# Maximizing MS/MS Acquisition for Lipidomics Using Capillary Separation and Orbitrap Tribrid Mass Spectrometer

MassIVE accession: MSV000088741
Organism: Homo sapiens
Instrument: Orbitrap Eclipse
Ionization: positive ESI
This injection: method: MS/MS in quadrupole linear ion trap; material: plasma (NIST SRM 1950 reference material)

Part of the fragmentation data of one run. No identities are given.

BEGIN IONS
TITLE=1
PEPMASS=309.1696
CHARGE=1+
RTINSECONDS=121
56.896 12
58.917 100
68.989 4
109.082 2
117.106 8
120.989 4
123.039 21
135.047 3
151.193 3
165.185 3
175.062 3
213.163 3
263.104 3
291.122 3
END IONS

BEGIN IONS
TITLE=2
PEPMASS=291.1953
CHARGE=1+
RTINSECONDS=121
56.998 26
58.893 15
85.011 17
104.986 40
109.022 17
121.008 100
135.163 18
147.023 16
179.029 20
197.068 43
213.093 12
231.282 19
245.268 20
273.096 18
END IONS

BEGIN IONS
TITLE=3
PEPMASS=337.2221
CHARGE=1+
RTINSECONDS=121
83.011 13
97.044 12
101.063 100
109.121 16
111.140 14
135.881 16
163.128 12
195.028 13
208.201 20
245.779 18
249.894 18
277.161 12
293.155 14
310.225 20
END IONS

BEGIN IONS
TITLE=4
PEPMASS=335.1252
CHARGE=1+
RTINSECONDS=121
59.039 42
71.885 44
86.959 100
121.140 34
123.059 66
128.983 44
140.901 35
161.144 56
199.009 40
210.219 42
291.043 84
301.225 69
308.835 68
309.346 59
END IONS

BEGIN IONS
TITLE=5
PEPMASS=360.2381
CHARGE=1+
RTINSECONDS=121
73.087 10
91.119 21
99.038 54
100.032 14
100.975 22
105.035 13
115.054 40
142.044 18
163.050 100
238.157 9
239.087 15
288.969 13
307.273 12
342.028 20
END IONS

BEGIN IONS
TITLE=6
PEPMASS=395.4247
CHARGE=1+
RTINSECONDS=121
58.887 80
69.026 90
71.075 100
85.089 92
86.949 56
105.115 71
111.000 64
136.895 77
187.064 60
195.226 69
214.883 58
324.806 60
335.021 76
359.233 57
END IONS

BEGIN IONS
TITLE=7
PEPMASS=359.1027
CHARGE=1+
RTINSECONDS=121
72.999 32
91.039 12
99.067 100
100.023 38
120.945 6
128.954 7
177.059 14
221.917 6
238.033 23
270.110 12
325.001 12
341.072 20
343.176 6
344.902 9
END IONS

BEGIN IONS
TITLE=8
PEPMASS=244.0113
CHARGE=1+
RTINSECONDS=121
55.007 59
56.995 6
73.089 27
83.098 100
84.977 15
95.077 8
109.063 6
121.025 11
131.899 6
149.040 6
159.939 17
188.068 7
198.156 8
216.063 13
END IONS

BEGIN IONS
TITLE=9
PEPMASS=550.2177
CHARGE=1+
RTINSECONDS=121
166.826 41
220.975 42
222.084 62
223.197 34
224.069 51
226.188 32
227.067 59
239.124 90
240.120 100
241.031 56
296.084 33
297.016 31
300.137 34
302.106 40
END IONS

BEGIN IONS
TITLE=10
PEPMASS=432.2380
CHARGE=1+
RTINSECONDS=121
73.031 4
88.943 4
98.932 5
111.083 6
119.055 100
133.093 6
135.041 38
337.129 3
351.214 4
360.889 5
361.845 13
397.176 5
414.078 16
415.392 5
END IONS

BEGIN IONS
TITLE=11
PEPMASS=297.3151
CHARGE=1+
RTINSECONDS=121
54.982 8
68.977 7
71.079 5
73.031 26
74.996 6
83.107 9
91.092 23
93.016 8
225.076 31
226.110 17
227.013 100
229.027 15
282.775 7
283.112 6
END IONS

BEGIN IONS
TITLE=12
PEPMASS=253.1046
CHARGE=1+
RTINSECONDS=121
57.000 68
58.969 24
69.072 18
71.057 21
80.974 35
83.053 22
94.982 28
97.090 18
98.916 100
123.094 24
141.052 78
175.161 18
179.026 39
197.125 76
END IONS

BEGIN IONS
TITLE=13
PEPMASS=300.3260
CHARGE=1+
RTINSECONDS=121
57.028 100
71.084 19
83.029 25
85.051 35
99.060 14
99.989 14
123.032 18
142.137 14
203.106 14
228.022 14
237.127 14
282.094 85
283.147 16
283.950 33
END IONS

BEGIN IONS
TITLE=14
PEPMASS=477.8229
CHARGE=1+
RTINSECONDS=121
166.994 22
220.942 24
222.185 43
223.189 21
224.994 36
226.998 42
240.072 46
242.197 25
294.925 22
301.077 23
311.915 26
355.951 23
370.067 27
372.190 100
END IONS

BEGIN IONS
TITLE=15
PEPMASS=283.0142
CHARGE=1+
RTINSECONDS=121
88.092 39
142.042 100
END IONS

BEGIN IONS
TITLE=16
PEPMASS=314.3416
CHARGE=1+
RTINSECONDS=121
54.922 34
56.979 4
79.101 3
81.109 22
91.103 100
92.093 55
99.049 6
148.990 46
150.035 34
225.109 48
225.988 6
228.006 2
END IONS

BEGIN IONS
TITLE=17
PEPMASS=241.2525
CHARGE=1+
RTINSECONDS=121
54.935 45
56.969 84
69.061 70
71.063 33
72.946 38
83.081 53
95.107 45
97.111 71
109.063 33
125.034 34
157.055 36
185.042 48
196.953 76
223.059 100
END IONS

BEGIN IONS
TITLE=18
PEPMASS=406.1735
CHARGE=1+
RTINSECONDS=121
149.007 63
150.865 32
151.942 33
166.896 35
169.095 43
207.018 31
221.034 31
223.055 48
224.993 66
226.090 40
227.005 100
229.106 35
241.220 54
297.039 28
END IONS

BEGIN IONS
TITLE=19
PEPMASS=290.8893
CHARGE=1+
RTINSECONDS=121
56.934 46
58.962 17
105.066 34
120.969 100
126.929 14
179.023 21
195.026 15
197.091 55
213.085 25
216.911 17
218.808 42
231.221 13
246.946 15
273.108 34
END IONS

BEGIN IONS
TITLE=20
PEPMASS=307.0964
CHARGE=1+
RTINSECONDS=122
56.963 14
58.958 100
81.087 3
95.000 4
99.002 4
109.043 3
117.067 7
123.046 16
137.108 5
174.960 3
213.098 4
235.013 3
290.912 6
291.288 4
END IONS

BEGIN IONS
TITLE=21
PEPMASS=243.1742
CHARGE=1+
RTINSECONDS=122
56.996 81
69.048 67
81.116 88
95.035 81
97.123 80
98.993 74
105.049 74
109.110 56
113.080 100
135.041 67
171.010 69
184.861 87
201.092 53
201.985 94
END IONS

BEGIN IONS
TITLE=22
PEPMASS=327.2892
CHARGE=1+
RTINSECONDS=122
56.899 8
66.998 6
95.077 12
99.002 100
136.989 6
152.019 6
153.137 21
170.962 7
174.994 17
215.051 9
228.068 7
229.192 5
233.016 30
251.054 17
END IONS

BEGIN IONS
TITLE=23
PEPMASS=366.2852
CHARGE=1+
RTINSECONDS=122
58.906 18
81.051 28
101.070 100
114.955 19
144.871 13
156.995 15
217.146 13
241.117 16
247.245 14
291.125 16
306.198 13
324.218 24
338.059 25
347.927 15
END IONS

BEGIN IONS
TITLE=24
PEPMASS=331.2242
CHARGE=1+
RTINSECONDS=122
72.996 6
81.117 7
88.918 6
91.002 7
92.062 5
98.956 100
108.054 34
117.021 6
148.984 6
227.038 6
228.797 10
229.144 12
239.113 5
271.106 24
END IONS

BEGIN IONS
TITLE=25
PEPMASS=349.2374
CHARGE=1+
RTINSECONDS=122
58.990 10
71.030 8
99.053 15
99.889 12
100.888 7
112.953 10
117.123 9
125.021 7
147.038 90
148.867 22
227.274 9
229.012 100
249.180 8
289.217 7
END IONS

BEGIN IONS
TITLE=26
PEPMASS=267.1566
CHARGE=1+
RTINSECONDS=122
57.018 97
68.953 52
81.033 44
83.027 54
95.001 66
96.997 60
99.017 77
109.149 54
123.076 54
133.067 62
147.059 45
149.073 50
225.199 45
249.044 100
END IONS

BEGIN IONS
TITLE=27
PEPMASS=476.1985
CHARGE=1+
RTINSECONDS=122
149.041 61
222.088 40
225.138 43
227.064 79
228.004 45
239.024 44
240.099 57
241.024 64
242.202 63
298.198 52
299.970 46
300.961 58
301.974 91
372.056 100
END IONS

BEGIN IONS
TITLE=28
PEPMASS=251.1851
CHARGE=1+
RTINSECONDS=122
56.939 41
58.983 100
59.983 23
98.942 12
120.951 15
140.123 15
149.926 16
151.057 11
191.974 14
194.104 17
196.138 44
224.133 26
228.902 32
235.079 95
END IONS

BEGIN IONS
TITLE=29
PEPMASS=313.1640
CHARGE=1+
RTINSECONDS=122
54.914 3
90.954 100
99.059 13
148.910 46
225.035 6
END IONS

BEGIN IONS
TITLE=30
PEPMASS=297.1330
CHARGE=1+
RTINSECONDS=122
55.009 42
56.967 10
69.085 6
81.072 28
85.048 7
91.123 18
93.064 7
108.987 8
225.025 34
226.060 15
227.075 100
228.965 18
280.930 7
283.025 15
END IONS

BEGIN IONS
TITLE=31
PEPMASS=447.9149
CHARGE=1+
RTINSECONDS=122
90.990 39
92.032 18
98.964 100
148.848 36
149.916 17
167.007 27
169.092 21
209.137 28
320.850 57
324.833 20
358.976 25
360.081 42
361.006 49
361.997 85
END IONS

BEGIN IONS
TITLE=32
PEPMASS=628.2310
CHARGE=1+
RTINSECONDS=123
149.949 29
221.283 31
225.034 40
227.020 100
227.762 33
239.056 45
241.086 77
297.072 50
299.140 33
301.054 52
354.897 24
371.259 37
372.120 34
475.270 21
END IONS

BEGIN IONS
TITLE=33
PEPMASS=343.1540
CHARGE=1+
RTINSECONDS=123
57.018 22
72.988 58
75.030 20
91.042 84
93.039 16
99.004 29
101.054 24
105.082 64
115.029 22
162.914 54
202.095 53
220.047 100
325.089 28
327.175 30
END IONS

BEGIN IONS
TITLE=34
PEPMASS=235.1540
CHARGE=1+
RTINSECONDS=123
56.968 94
84.966 3
95.036 7
101.034 4
104.994 3
119.066 4
133.086 3
148.974 3
174.174 5
175.123 3
179.088 100
189.097 5
193.114 4
217.171 4
END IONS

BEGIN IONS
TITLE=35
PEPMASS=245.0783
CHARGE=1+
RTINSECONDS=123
54.957 51
55.946 29
83.119 44
83.995 31
114.034 21
143.113 13
144.959 50
161.037 67
162.867 100
204.094 65
216.873 32
217.211 14
218.869 14
222.013 60
END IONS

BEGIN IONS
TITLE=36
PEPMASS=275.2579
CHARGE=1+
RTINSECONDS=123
56.962 65
69.007 52
71.012 64
89.049 66
98.987 57
107.093 91
132.940 48
134.991 43
145.178 36
149.136 65
159.109 38
161.061 99
175.108 44
257.064 100
END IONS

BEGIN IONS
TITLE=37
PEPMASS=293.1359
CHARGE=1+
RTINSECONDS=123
58.986 25
85.060 5
101.040 100
109.013 5
121.997 5
122.988 7
139.110 5
148.974 13
151.075 7
177.079 5
180.981 5
229.117 5
237.095 7
247.180 5
END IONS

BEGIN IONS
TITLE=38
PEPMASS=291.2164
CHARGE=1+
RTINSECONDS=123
56.927 100
59.036 33
88.989 13
95.040 8
97.108 13
98.973 23
101.000 16
104.918 25
120.989 40
148.993 12
197.015 13
212.989 8
255.024 9
273.160 23
END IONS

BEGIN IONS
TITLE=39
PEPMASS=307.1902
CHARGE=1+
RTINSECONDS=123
57.052 9
59.027 23
80.986 10
90.998 10
94.998 11
99.095 53
99.997 18
121.039 100
123.095 12
134.925 12
149.132 28
163.990 10
213.080 56
271.293 17
END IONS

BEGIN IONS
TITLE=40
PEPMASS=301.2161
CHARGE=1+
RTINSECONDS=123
84.989 22
99.041 90
113.083 49
203.122 17
210.988 31
214.816 20
215.800 20
241.942 100
254.988 53
256.849 26
260.025 28
282.748 18
283.187 45
284.907 25
END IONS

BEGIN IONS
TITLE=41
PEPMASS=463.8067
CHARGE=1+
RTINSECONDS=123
72.987 17
91.021 9
148.983 9
342.931 15
347.792 5
358.841 8
359.159 13
360.089 34
360.949 100
409.354 5
425.798 6
428.975 8
431.078 43
447.192 9
END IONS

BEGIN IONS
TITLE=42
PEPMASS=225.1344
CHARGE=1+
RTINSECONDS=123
54.932 100
79.015 14
81.092 32
104.981 8
END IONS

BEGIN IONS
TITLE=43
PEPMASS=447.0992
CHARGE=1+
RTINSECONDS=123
57.043 15
71.070 27
72.895 25
85.101 18
91.080 19
99.081 100
100.041 32
148.913 66
166.914 22
343.029 18
358.984 10
360.021 10
360.926 79
361.348 16
END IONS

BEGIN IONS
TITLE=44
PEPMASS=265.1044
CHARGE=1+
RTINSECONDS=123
56.936 59
68.979 100
81.081 59
83.063 73
106.978 44
109.010 76
134.976 62
159.026 81
163.134 50
177.147 91
180.965 48
205.206 57
207.105 62
223.881 43
END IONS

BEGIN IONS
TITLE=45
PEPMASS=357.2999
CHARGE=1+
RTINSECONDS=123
54.978 18
72.980 43
74.939 17
81.051 11
91.081 66
99.093 100
109.025 11
114.993 16
137.134 18
163.039 16
283.303 14
285.102 36
286.911 61
287.326 23
END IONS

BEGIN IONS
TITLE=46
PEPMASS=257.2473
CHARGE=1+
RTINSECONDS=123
54.940 38
71.071 19
99.053 100
111.024 35
128.881 29
141.081 17
158.938 100
166.915 50
169.064 19
175.100 19
197.094 33
213.049 56
214.973 75
241.081 34
END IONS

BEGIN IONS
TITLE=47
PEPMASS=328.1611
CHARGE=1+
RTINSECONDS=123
91.046 8
96.953 6
98.992 27
153.891 6
179.028 6
221.014 69
225.032 22
227.263 7
229.021 8
230.071 8
233.944 14
239.042 100
250.926 6
310.173 10
END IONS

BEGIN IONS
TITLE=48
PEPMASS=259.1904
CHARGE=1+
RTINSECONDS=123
86.042 18
95.019 16
99.101 21
111.116 18
128.995 41
140.834 16
157.021 18
158.889 100
182.841 15
184.862 15
197.223 19
212.927 34
214.998 70
240.884 15
END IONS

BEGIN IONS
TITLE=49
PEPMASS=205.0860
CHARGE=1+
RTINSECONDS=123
54.945 72
88.103 20
100.109 80
104.865 26
119.020 46
121.011 19
136.115 39
146.074 21
147.955 28
150.028 100
160.020 31
177.893 22
188.044 28
191.144 23
END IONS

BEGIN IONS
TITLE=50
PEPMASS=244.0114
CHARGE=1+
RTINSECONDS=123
54.937 7
83.024 5
97.068 10
111.886 4
115.026 100
131.922 6
145.947 4
159.945 8
160.864 7
161.940 21
163.911 8
190.115 5
218.005 22
229.243 4
END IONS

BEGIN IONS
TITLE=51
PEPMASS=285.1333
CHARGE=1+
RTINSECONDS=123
54.970 38
57.010 26
85.052 13
88.029 49
89.044 27
98.997 63
142.066 100
143.128 52
144.078 78
159.922 35
215.946 22
244.015 15
268.778 42
269.091 25
END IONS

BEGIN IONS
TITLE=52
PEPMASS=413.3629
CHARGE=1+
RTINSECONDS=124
57.014 41
58.009 14
58.981 13
101.114 23
111.032 16
129.009 32
158.950 18
170.916 31
186.905 15
189.020 34
213.166 20
301.246 100
385.075 16
395.265 17
END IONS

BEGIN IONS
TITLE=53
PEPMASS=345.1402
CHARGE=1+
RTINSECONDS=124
74.024 4
91.047 4
92.955 3
127.111 3
135.091 4
155.047 6
163.054 3
170.854 5
179.164 4
204.015 39
222.103 100
261.256 4
327.167 9
328.059 4
END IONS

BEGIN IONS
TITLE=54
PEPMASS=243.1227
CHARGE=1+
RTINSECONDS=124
54.939 100
56.927 25
80.954 23
95.034 20
97.117 19
102.085 21
113.078 53
130.952 22
145.193 19
160.928 18
168.919 18
182.943 22
202.112 29
225.004 25
END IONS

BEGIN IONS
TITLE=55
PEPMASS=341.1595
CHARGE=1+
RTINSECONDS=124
54.908 9
57.010 12
73.046 80
74.057 42
83.120 11
91.023 100
91.931 37
98.985 71
99.949 29
114.029 8
312.902 8
324.038 9
325.777 39
326.231 23
END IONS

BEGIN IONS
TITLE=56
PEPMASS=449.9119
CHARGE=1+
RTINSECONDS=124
73.009 13
90.874 26
98.943 56
132.883 15
134.997 20
178.973 27
181.953 16
208.772 43
210.966 100
320.997 37
322.924 21
355.110 43
360.885 18
386.101 13
END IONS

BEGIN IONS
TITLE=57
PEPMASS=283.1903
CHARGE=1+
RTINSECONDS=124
54.912 11
88.106 38
142.105 100
END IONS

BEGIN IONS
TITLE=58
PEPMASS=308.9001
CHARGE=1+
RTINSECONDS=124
56.941 13
58.988 100
90.864 2
95.004 5
117.154 5
118.976 2
122.946 25
209.143 2
220.912 3
234.857 4
290.998 7
291.356 2
END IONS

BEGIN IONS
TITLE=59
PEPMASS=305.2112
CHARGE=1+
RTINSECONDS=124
68.954 7
71.091 8
109.138 9
111.034 16
112.110 15
162.881 7
163.993 100
175.099 13
203.042 7
243.096 7
258.914 10
259.294 14
269.138 10
287.232 19
END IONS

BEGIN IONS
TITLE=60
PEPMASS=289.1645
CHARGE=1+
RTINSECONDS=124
54.944 16
56.946 28
81.006 20
84.970 26
94.969 16
97.079 18
99.108 100
133.008 17
135.081 27
147.031 17
162.873 21
177.156 21
228.984 46
271.040 27
END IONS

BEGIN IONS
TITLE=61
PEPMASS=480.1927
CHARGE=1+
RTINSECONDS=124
168.992 41
222.977 71
225.190 58
226.992 96
228.883 31
238.925 30
240.730 36
241.248 67
282.876 49
299.135 100
300.344 45
301.936 42
303.111 45
373.245 33
END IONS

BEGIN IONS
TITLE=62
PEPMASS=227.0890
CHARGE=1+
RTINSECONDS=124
54.973 15
56.941 7
69.008 32
73.056 6
82.973 8
88.017 10
95.018 7
97.136 5
100.092 100
108.126 72
115.026 13
142.072 5
151.027 9
211.058 6
END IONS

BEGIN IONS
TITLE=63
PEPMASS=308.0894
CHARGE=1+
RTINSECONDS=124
56.942 26
58.944 35
72.953 20
81.043 21
91.053 17
101.038 100
121.005 66
121.976 48
166.906 17
171.118 17
214.176 26
247.991 17
290.264 17
291.332 18
END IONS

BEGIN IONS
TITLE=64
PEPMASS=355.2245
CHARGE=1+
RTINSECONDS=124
56.904 3
66.935 2
73.017 73
80.966 2
90.954 63
147.043 2
185.005 2
268.740 7
269.080 10
285.039 100
286.043 2
303.067 3
337.235 3
END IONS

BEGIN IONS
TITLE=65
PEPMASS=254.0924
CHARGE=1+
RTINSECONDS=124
56.992 76
86.948 58
95.081 72
99.070 100
104.993 71
106.999 87
110.061 56
141.046 67
141.999 77
145.043 72
145.942 62
172.219 59
180.163 73
236.140 100
END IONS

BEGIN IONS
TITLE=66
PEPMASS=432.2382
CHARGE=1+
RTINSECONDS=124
56.972 13
71.020 28
84.973 29
98.918 100
119.071 31
120.073 20
137.093 9
149.047 30
208.918 13
211.026 13
239.173 8
321.025 11
331.131 7
397.128 7
END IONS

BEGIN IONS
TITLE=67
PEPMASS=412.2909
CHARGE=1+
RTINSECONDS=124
56.942 48
58.907 56
87.036 48
96.939 26
100.124 100
182.022 28
185.044 22
231.046 29
268.260 68
370.196 42
373.965 24
384.165 24
385.790 24
395.164 21
END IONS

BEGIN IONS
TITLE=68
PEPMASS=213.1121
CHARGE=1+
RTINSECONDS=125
54.995 76
56.972 82
68.995 100
73.069 32
81.104 36
97.060 27
99.045 64
111.146 51
121.056 29
126.096 44
139.045 42
141.094 48
156.920 46
167.136 28
END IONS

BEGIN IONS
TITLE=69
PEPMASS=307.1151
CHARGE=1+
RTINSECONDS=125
57.028 6
58.894 12
91.017 5
95.066 10
96.939 6
99.086 12
121.092 100
148.864 9
151.098 5
159.025 6
165.070 5
213.015 36
218.888 5
246.983 6
END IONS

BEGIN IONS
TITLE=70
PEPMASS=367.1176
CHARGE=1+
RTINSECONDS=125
56.941 15
58.897 68
73.004 6
84.942 27
97.110 12
117.095 10
165.000 9
195.120 6
203.016 9
226.030 52
234.997 9
243.985 100
309.171 13
349.099 14
END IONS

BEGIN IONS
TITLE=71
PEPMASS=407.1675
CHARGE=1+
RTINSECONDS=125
148.890 43
150.075 20
158.998 21
163.163 30
226.988 100
266.045 23
293.783 29
302.805 27
306.816 30
314.974 26
317.009 23
317.379 21
368.889 31
389.139 58
END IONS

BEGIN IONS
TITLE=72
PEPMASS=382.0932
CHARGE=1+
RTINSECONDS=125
58.942 22
86.971 10
89.115 9
115.145 21
164.022 15
197.060 19
210.247 9
213.227 17
223.912 9
240.746 100
241.095 52
259.006 45
319.379 9
382.088 34
END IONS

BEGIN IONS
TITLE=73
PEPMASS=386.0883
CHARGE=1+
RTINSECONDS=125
72.907 22
91.056 28
148.929 16
167.086 24
221.028 28
223.147 30
225.044 71
226.007 22
227.067 100
229.024 16
239.060 23
241.213 25
299.038 19
300.902 19
END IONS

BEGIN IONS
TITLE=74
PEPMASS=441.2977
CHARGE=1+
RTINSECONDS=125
99.059 100
352.077 41
END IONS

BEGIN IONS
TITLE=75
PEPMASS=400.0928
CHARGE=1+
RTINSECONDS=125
57.001 26
71.086 44
82.931 40
88.046 57
100.977 37
111.126 54
129.088 56
199.168 100
200.015 46
213.061 46
215.046 57
227.919 26
241.018 29
259.107 64
END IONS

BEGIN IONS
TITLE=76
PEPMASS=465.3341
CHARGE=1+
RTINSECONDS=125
73.047 11
91.081 9
166.994 9
168.154 9
342.154 15
343.976 22
359.797 9
360.149 35
360.962 32
361.275 10
362.054 95
431.799 10
432.141 27
465.330 100
END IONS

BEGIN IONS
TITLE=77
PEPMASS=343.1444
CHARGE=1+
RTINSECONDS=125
56.989 13
70.979 17
73.045 100
91.025 73
93.022 22
99.009 15
104.984 43
109.121 17
163.054 94
201.940 13
220.124 20
325.054 17
325.365 15
326.847 25
END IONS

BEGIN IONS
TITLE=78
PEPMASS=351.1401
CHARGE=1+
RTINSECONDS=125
56.927 7
58.951 18
81.005 11
101.141 100
102.103 8
121.051 8
123.019 7
228.128 12
230.945 23
233.749 7
257.272 7
288.986 11
323.303 8
333.147 12
END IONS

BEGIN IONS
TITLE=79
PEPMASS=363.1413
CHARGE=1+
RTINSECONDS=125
56.953 65
80.998 9
104.913 8
148.932 100
150.045 46
151.178 12
173.053 9
174.125 15
201.120 7
221.140 9
239.172 11
251.156 27
287.133 7
351.835 11
END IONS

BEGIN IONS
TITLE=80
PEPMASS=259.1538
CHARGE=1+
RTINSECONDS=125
54.907 64
56.915 63
80.953 38
86.085 45
101.014 67
104.996 48
111.032 100
128.928 72
158.957 87
166.930 50
174.948 47
184.895 51
213.021 65
215.075 97
END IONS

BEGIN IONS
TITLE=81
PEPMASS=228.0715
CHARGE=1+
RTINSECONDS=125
54.924 100
56.024 59
56.942 25
60.020 49
66.926 17
71.062 23
73.025 31
83.043 71
84.054 50
88.031 35
95.096 21
175.094 20
200.133 25
210.256 23
END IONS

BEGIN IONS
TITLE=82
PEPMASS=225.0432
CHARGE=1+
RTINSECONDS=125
54.979 100
56.987 6
68.966 5
72.977 18
83.050 54
84.945 3
90.990 2
95.073 5
97.064 4
109.055 3
111.003 3
121.009 6
123.105 6
209.176 8
END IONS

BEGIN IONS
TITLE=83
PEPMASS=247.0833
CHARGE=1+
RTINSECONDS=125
54.981 38
56.986 39
69.010 52
83.096 53
100.036 35
145.033 35
146.994 42
149.189 34
177.088 40
189.165 57
191.081 47
201.189 43
223.930 100
229.055 89
END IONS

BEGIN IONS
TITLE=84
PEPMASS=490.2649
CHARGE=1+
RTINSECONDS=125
99.016 100
123.022 24
238.837 14
245.152 13
256.215 16
269.231 23
315.149 12
371.448 16
393.200 17
402.014 19
418.016 24
420.197 22
443.840 26
472.191 26
END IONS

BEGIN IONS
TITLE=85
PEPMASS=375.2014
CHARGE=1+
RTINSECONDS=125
73.106 35
73.906 22
90.919 22
93.035 23
95.103 20
99.028 100
137.089 30
163.023 27
213.082 27
254.131 55
321.106 22
357.177 31
357.745 21
358.824 22
END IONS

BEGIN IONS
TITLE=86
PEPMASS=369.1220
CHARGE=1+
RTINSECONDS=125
73.031 66
91.105 58
101.000 34
102.097 21
111.049 74
112.048 21
129.037 88
129.943 30
147.110 26
284.976 67
286.064 100
300.987 33
301.921 32
356.159 41
END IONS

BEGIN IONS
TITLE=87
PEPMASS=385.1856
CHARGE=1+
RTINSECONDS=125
73.056 29
90.992 16
148.999 25
150.093 16
167.036 22
221.057 31
222.007 37
225.007 87
226.028 100
227.996 11
239.058 39
240.094 45
296.196 23
299.993 34
END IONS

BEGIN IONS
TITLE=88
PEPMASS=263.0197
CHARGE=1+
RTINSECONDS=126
95.052 76
121.139 71
123.082 51
137.041 36
149.110 35
162.880 69
176.967 31
193.193 31
203.076 32
205.201 26
217.174 36
219.110 30
235.145 50
245.039 100
END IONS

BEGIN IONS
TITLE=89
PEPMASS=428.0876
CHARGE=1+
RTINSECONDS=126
56.896 11
71.077 16
72.089 5
97.044 3
121.096 12
122.011 5
139.031 31
140.113 13
149.035 3
157.072 3
185.086 28
186.043 14
203.123 100
204.078 62
END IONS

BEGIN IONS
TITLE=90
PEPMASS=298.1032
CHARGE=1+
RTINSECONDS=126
56.941 30
73.002 24
87.033 19
91.080 19
113.052 11
201.997 14
225.075 22
225.772 12
226.113 36
227.019 58
228.013 100
229.831 11
281.991 18
283.973 23
END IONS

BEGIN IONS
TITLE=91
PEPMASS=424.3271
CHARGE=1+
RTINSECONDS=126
88.092 5
99.090 100
100.995 10
114.126 7
131.069 4
157.146 6
179.186 6
227.161 5
254.809 5
284.042 5
352.145 17
371.287 5
377.988 4
383.080 5
END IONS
